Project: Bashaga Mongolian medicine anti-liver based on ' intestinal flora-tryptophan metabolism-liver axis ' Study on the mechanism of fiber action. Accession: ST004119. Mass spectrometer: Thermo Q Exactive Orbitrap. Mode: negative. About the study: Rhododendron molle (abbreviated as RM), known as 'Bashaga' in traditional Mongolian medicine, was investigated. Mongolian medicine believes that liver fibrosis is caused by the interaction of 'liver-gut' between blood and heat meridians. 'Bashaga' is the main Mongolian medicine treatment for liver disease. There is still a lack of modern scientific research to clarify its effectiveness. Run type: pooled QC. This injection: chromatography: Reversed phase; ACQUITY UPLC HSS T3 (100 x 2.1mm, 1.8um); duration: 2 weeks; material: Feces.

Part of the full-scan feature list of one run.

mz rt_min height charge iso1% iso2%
583.3364 7.82 5.3e5 1 30 -
506.3245 7.82 2.3e5 - - -
634.3334 7.82 2.3e5 - - -
556.3173 7.82 2.2e5 - - -
595.2888 7.82 2.1e5 - - -
638.2760 7.82 1.9e5 - - -
437.3117 7.82 1.9e5 - - -
602.1789 7.82 1.3e5 - - -
604.1745 7.82 1.1e5 - - -
419.2805 7.82 1.1e5 - - -
666.2703 7.82 9.7e4 - - -
445.3321 7.82 9.1e4 - - -
489.3587 7.82 7.8e4 - - -
549.3199 7.82 7.3e4 - - -
191.8542 7.82 6.6e4 - - -
624.4554 7.82 6.1e4 - - -
244.8965 7.82 6.0e4 - - -
593.3148 7.82 5.8e4 - - -
120.8976 7.82 5.2e4 - - -
381.2645 7.82 5.0e4 - - -
439.2157 7.82 4.5e4 - - -
195.8067 7.82 4.5e4 - - -
609.2139 7.82 4.4e4 - - -
577.2755 7.82 3.8e4 - - -
234.8553 7.82 3.5e4 - - -
247.8985 7.82 2.9e4 - - -
567.3883 7.82 2.2e4 - - -
561.3278 7.85 4.0e5 1 26 -
493.3017 7.85 2.7e5 - - -
526.3514 7.85 2.3e5 - - -
524.3353 7.85 1.9e5 - - -
361.2386 7.85 1.3e5 - - -
557.2732 7.85 1.1e5 - - -
472.8333 7.85 5.8e4 - - -
431.3166 7.85 5.6e4 - - -
713.3949 7.85 5.6e4 - - -
655.3459 7.85 5.1e4 - - -
506.3581 7.85 4.9e4 - - -
373.2383 7.89 2.4e5 1 24 -
405.3010 7.89 2.2e5 - - -
